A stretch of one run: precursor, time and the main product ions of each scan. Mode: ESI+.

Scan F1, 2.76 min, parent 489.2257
318.1305 <999>
229.1520 <292>
244.1631 <271>
244.1346 <266>
203.1019 <261>
171.0767 <216>
319.1356 <162>
341.1805 <160>
147.0759 <151>
217.1309 <135>
143.1178 <124>
133.0596 <117>
231.0948 <117>
182.0468 <116>
205.0841 <115>
245.0778 <115>
215.1395 <110>
341.2127 <107>
245.1277 <99>
143.0792 <98>
263.1424 <93>
262.1405 <89>
227.0747 <88>
141.0664 <86>
171.1107 <86>
487.1939 <85>
129.1039 <84>
218.1386 <82>

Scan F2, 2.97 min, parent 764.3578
764.3625 <999>
260.1212 <497>
261.1316 <227>
385.2472 <219>
522.2123 <219>
428.2137 <179>
761.3547 <175>
761.8815 <175>
260.1578 <169>
455.2146 <165>
144.8888 <163>
488.2065 <153>
525.1752 <151>
692.3266 <151>
762.3660 <151>
314.1678 <149>
761.3959 <147>
203.1394 <145>
761.2178 <145>
506.7929 <139>
762.3107 <139>
314.1220 <137>
529.2924 <137>
641.8176 <133>
693.8254 <133>
230.1174 <131>
384.2019 <131>
390.2299 <131>

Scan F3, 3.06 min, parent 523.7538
244.1292 <999>
217.1162 <879>
314.1714 <262>
227.1137 <236>
245.1331 <221>
129.1017 <206>
147.0775 <138>
201.1236 <132>
341.2197 <129>
110.0718 <122>
390.6544 <104>
215.1372 <103>
218.1261 <95>
216.1013 <92>
155.1181 <90>
185.1323 <86>
181.0578 <81>
487.2151 <80>
272.1600 <78>
226.1191 <77>
245.1112 <77>
187.1065 <76>
437.2006 <74>
283.1215 <73>
155.0834 <73>
351.2002 <73>
521.2496 <72>
339.1945 <71>

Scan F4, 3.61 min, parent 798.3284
798.3262 <999>
229.1587 <335>
457.1620 <282>
230.1122 <224>
217.1295 <206>
316.1550 <204>
278.1575 <154>
264.1354 <152>
275.1453 <150>
570.2995 <150>
262.1329 <148>
351.1978 <148>
582.2583 <146>
189.0943 <144>
412.1838 <142>
519.2880 <142>
568.3121 <142>
631.3295 <142>
633.2990 <142>
213.1046 <140>
583.2853 <140>
676.6802 <140>
232.1304 <138>
245.1146 <138>
249.1532 <138>
477.2486 <138>
578.7762 <138>
518.3100 <136>

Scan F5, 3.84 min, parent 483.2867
215.1378 <999>
183.1467 <450>
116.0750 <311>
316.1897 <279>
217.1331 <246>
230.1170 <239>
229.1559 <226>
430.6856 <192>
181.1080 <187>
431.1973 <183>
418.2476 <181>
235.1068 <176>
414.2243 <172>
415.2526 <170>
87.0589 <165>
244.1712 <159>
376.1902 <159>
376.1246 <155>
101.0727 <152>
185.1269 <152>
199.1810 <152>
289.0302 <152>
308.1962 <152>
375.1807 <152>
425.7328 <152>
169.1319 <150>
205.1021 <150>
228.1256 <150>

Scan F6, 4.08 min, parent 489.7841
326.2060 <999>
173.1276 <892>
229.1546 <717>
453.2436 <554>
340.1570 <517>
425.2512 <506>
217.1335 <360>
120.0821 <354>
312.1661 <280>
116.0710 <278>
226.1190 <276>
136.0725 <257>
487.2926 <249>
183.1122 <247>
243.1259 <247>
409.2141 <247>
263.1339 <236>
342.1749 <221>
470.2906 <209>
213.1217 <198>
211.1458 <192>
337.2205 <192>
228.7899 <188>
327.2112 <188>
212.1019 <185>
400.1996 <183>
256.3240 <181>
297.1552 <179>

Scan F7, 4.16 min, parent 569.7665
473.2781 <999>
230.1138 <794>
569.7635 <742>
561.2542 <680>
525.2603 <661>
525.7661 <501>
376.2227 <368>
468.2395 <345>
441.2186 <343>
441.7123 <311>
512.7375 <292>
513.2393 <288>
561.7554 <245>
526.2682 <238>
209.1273 <236>
169.1360 <230>
181.1350 <215>
215.1388 <211>
231.1654 <211>
120.0775 <204>
470.2654 <198>
245.1345 <189>
339.1984 <189>
568.2308 <183>
116.0732 <181>
197.1274 <181>
547.3198 <179>
213.0902 <177>

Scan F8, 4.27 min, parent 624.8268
344.1785 <999>
622.0325 <957>
86.0989 <745>
344.1428 <692>
116.0720 <671>
183.1475 <618>
512.2524 <602>
217.1352 <571>
243.1353 <566>
345.1644 <544>
231.1111 <534>
217.0828 <523>
413.2661 <518>
395.1844 <497>
141.1078 <481>
354.1951 <423>
120.0816 <412>
263.1283 <412>
510.7705 <412>
261.1296 <396>
356.2143 <396>
269.0299 <391>
191.9534 <386>
340.2069 <381>
187.1448 <375>
197.1271 <370>
467.6949 <370>
487.2717 <370>

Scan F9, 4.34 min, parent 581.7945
581.7960 <999>
532.2636 <500>
532.7640 <275>
433.1952 <167>
533.3060 <153>
523.7603 <146>
524.2581 <144>
483.2324 <141>
230.1154 <139>
580.2716 <135>
523.2613 <130>
573.7776 <128>
533.2645 <122>
475.7453 <121>
482.7351 <114>
171.1469 <112>
136.0732 <99>
99.9834 <97>
509.2596 <96>
439.1680 <95>
464.2151 <95>
180.1170 <89>
410.2144 <89>
212.1076 <87>
460.2361 <85>
533.7556 <84>
309.1480 <82>
574.7852 <82>

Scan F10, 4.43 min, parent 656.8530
230.1109 <999>
245.1142 <410>
104.0544 <393>
207.0777 <379>
231.1195 <319>
199.1418 <251>
329.2158 <244>
609.3276 <225>
211.1467 <218>
515.2324 <208>
583.3192 <208>
223.0433 <192>
564.7663 <187>
416.1714 <185>
230.1542 <182>
598.2470 <180>
491.6902 <175>
532.2386 <172>
178.0414 <168>
507.2751 <168>
609.2714 <168>
235.1324 <165>
540.3032 <163>
171.1483 <158>
363.1750 <158>
500.8171 <158>
98.1135 <156>
212.1474 <156>

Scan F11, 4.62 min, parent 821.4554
360.1924 <999>
707.3957 <215>
708.9030 <211>
344.1845 <206>
361.1987 <193>
200.1408 <169>
244.1284 <169>
707.8747 <155>
245.1142 <154>
641.3608 <154>
228.1319 <149>
325.1863 <145>
704.9725 <145>
362.1949 <144>
559.3019 <127>
686.3986 <118>
293.1718 <115>
745.8472 <113>
437.2042 <112>
707.4977 <112>
394.1358 <110>
682.8486 <110>
463.9799 <108>
246.1156 <105>
507.3355 <105>
697.4239 <105>
817.5086 <103>
184.7892 <101>

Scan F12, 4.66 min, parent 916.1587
245.1129 <999>
583.3215 <218>
584.3170 <205>
827.4184 <200>
887.4310 <188>
435.1992 <166>
246.1183 <159>
374.1734 <137>
828.4258 <130>
888.4442 <129>
344.1771 <126>
682.3885 <119>
455.2705 <111>
678.4130 <111>
834.4693 <109>
229.1548 <108>
314.1819 <106>
455.2296 <105>
554.4033 <98>
357.1097 <96>
435.0984 <95>
443.2550 <94>
709.8936 <92>
343.1959 <91>
564.3235 <88>
129.1691 <84>
436.1926 <84>
682.4210 <84>

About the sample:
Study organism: Homo sapiens
MS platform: maXis
Preparation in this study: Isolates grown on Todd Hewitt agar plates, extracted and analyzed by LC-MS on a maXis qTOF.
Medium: Todd Hewitt agar
Material: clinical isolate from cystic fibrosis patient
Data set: CF Strains Todd Hewitt Agar
Tags: Cystic fibrosis, bacterial isolates
